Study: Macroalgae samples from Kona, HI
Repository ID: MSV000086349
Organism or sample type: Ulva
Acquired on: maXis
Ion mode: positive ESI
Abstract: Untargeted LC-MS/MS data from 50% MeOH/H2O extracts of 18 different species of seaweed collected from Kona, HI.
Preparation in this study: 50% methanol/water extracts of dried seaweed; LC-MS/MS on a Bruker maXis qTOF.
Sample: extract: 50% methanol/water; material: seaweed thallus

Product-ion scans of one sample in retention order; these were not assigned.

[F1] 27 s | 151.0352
(82.0146 25)
(86.9932 100)
(87.9940 17)
(88.9906 10)
(96.9890 16)
(100.0248 25)
(105.0035 77)
(106.0045 14)
(110.0093 52)
(118.0345 14)
(123.0136 30)
(128.0193 84)
(129.0204 12)
(146.0293 29)

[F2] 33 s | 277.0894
(84.0459 12)
(130.0498 10)
(131.0172 6)
(133.0333 7)
(135.0482 5)
(144.1012 5)
(155.0174 8)
(156.9753 7)
(177.0287 6)
(190.9893 11)
(232.9599 6)
(242.9509 4)
(260.9636 5)
(277.0899 100)

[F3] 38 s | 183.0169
(98.9788 22)
(108.9630 25)
(116.9903 16)
(118.0413 15)
(126.9729 37)
(134.0585 14)
(134.9983 16)
(135.0670 27)
(144.9833 31)
(146.9803 17)
(153.0090 28)
(162.9937 100)
(163.9941 15)
(164.9922 32)

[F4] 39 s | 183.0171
(98.9773 14)
(108.9622 32)
(116.9887 18)
(126.9726 50)
(134.9983 28)
(135.0678 26)
(136.9978 17)
(144.9844 30)
(145.9843 10)
(153.0089 23)
(162.9941 100)
(163.9951 20)
(164.9926 25)
(181.0058 13)

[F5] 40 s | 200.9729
(98.9777 15)
(108.9618 36)
(113.0087 13)
(116.9875 16)
(126.9724 31)
(131.0192 16)
(134.9989 31)
(144.9837 40)
(146.9815 13)
(153.0094 29)
(162.9939 100)
(163.9940 18)
(164.9936 18)
(190.9870 22)

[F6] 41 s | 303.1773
(119.0012 19)
(137.0115 26)
(146.9961 48)
(155.0230 19)
(162.9941 12)
(165.0065 100)
(167.0036 15)
(183.0167 26)
(190.9892 18)
(200.9730 14)
(218.9836 42)
(219.9844 16)
(220.9812 13)
(225.0100 24)

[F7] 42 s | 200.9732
(98.9773 14)
(108.9624 23)
(113.0083 16)
(116.9884 23)
(126.9731 24)
(131.0188 18)
(134.9984 17)
(144.9833 28)
(153.0094 23)
(162.9937 100)
(163.9947 12)
(164.9909 17)
(172.9767 12)
(190.9877 12)

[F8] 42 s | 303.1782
(103.0063 10)
(119.0008 15)
(137.0117 23)
(146.9956 49)
(147.9965 6)
(148.9934 8)
(155.0220 19)
(165.0066 100)
(166.0086 14)
(167.0041 12)
(183.0172 28)
(190.9878 10)
(218.9833 16)
(225.0099 21)

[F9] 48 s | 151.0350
(82.0144 24)
(86.9929 100)
(96.9883 20)
(100.0008 17)
(100.0256 20)
(101.0017 18)
(105.0035 89)
(106.0054 22)
(110.0085 50)
(118.0345 17)
(123.0140 23)
(128.0194 61)
(129.0194 21)
(146.0286 16)

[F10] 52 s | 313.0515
(131.0189 29)
(153.0144 30)
(171.0253 44)
(173.0262 24)
(181.0097 26)
(189.0350 100)
(195.0264 28)
(199.0208 42)
(207.0240 39)
(213.0350 41)
(217.0305 27)
(225.0348 53)
(231.0467 22)
(243.0444 24)

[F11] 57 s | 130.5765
(82.0146 7)
(86.0965 15)
(98.0244 6)
(98.0450 13)
(103.0553 100)
(104.0534 7)
(114.0409 47)
(115.0431 5)
(116.0379 8)
(129.0272 20)

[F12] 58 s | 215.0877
(98.0452 36)
(114.0402 71)
(115.0413 9)
(132.0508 100)
(133.0516 13)
(134.0493 12)
(142.0346 23)
(147.0375 12)
(150.0607 67)
(151.0620 9)
(152.0585 8)
(160.0455 43)
(165.0480 8)
(178.0558 10)

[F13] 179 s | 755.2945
(387.1262 28)
(388.1305 6)
(389.1423 100)
(390.1457 16)

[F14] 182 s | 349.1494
(144.1005 8)
(152.0573 7)
(162.1126 4)
(236.1490 100)
(237.1535 17)

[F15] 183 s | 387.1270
(136.0600 3)
(162.0770 5)
(163.0778 2)
(188.0561 2)
(192.0524 5)
(225.0741 5)
(234.0636 3)
(236.1497 7)
(252.0739 8)
(253.0766 3)
(254.1131 2)
(301.1284 2)
(372.2015 2)
(387.1256 100)

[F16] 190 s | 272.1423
(110.0357 8)
(128.0493 4)
(135.0297 28)
(152.0565 100)
(153.0408 17)
(153.0589 10)
(236.1485 41)
(237.1534 4)

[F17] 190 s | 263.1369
(110.0359 9)
(135.0307 32)
(152.0569 100)
(153.0407 18)
(236.1497 15)

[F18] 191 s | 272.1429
(93.0688 4)
(110.0359 9)
(135.0301 39)
(152.0565 100)
(153.0405 19)
(154.0400 7)
(236.1491 39)
(237.1527 6)

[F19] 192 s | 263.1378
(97.0638 5)
(110.0353 8)
(135.0292 47)
(136.0618 11)
(137.0450 9)
(152.0566 100)
(153.0416 20)
(159.0945 4)
(236.1487 30)

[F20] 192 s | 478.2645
(236.1494 100)
(237.1505 8)
(315.1028 5)
(424.2332 28)
(425.2320 11)
(442.2420 8)

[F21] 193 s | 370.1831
(267.1210 15)
(283.1151 100)
(284.1209 11)
(311.1083 5)
(370.1833 7)

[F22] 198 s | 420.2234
(144.1016 6)
(162.1119 4)
(236.1492 100)
(237.1531 13)
(402.2125 21)
(420.2226 77)

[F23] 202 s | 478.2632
(144.1031 5)
(236.1491 100)
(237.1532 12)
(374.2184 7)
(389.1222 20)
(424.2332 15)
(440.2279 15)
(442.2422 12)
(458.2390 27)
(459.2437 8)
(460.2550 11)
(461.2547 4)
(476.2485 24)
(478.2615 4)

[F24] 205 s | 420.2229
(236.1496 100)
(237.1532 10)
(402.2124 16)
(404.2266 9)
(418.2065 9)
(420.2230 33)

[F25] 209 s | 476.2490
(236.1489 100)
(237.1540 11)
(259.0599 10)
(374.2204 6)
(389.1240 21)
(417.1214 8)
(440.2282 9)
(442.2455 8)
(458.2369 23)
(460.2552 10)
(474.1500 8)
(474.2314 7)
(474.2712 13)
(476.2509 31)

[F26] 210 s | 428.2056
(144.1019 7)
(236.1492 100)
(237.1528 14)
(339.1403 8)
(374.2174 9)
(392.2271 6)
(410.1944 7)
(428.2035 42)

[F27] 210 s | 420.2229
(139.0750 8)
(144.1016 5)
(236.1494 100)
(237.1517 12)
(400.2330 6)
(402.2122 10)
(403.2154 4)
(418.2079 16)
(420.2223 25)

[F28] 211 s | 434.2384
(144.1015 5)
(236.1491 100)
(237.1525 13)
(386.2164 4)
(416.2271 9)
(434.2377 52)

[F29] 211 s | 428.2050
(144.1014 5)
(152.0574 5)
(236.1488 100)
(237.1517 11)
(339.1456 6)
(341.1555 8)
(392.2255 5)
(410.1922 6)
(426.1898 8)
(428.2035 33)

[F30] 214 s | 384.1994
(152.0569 9)
(236.1488 6)
(281.1354 14)
(297.1309 100)
(298.1360 11)
(299.1460 6)
(325.1254 9)
(384.2018 6)
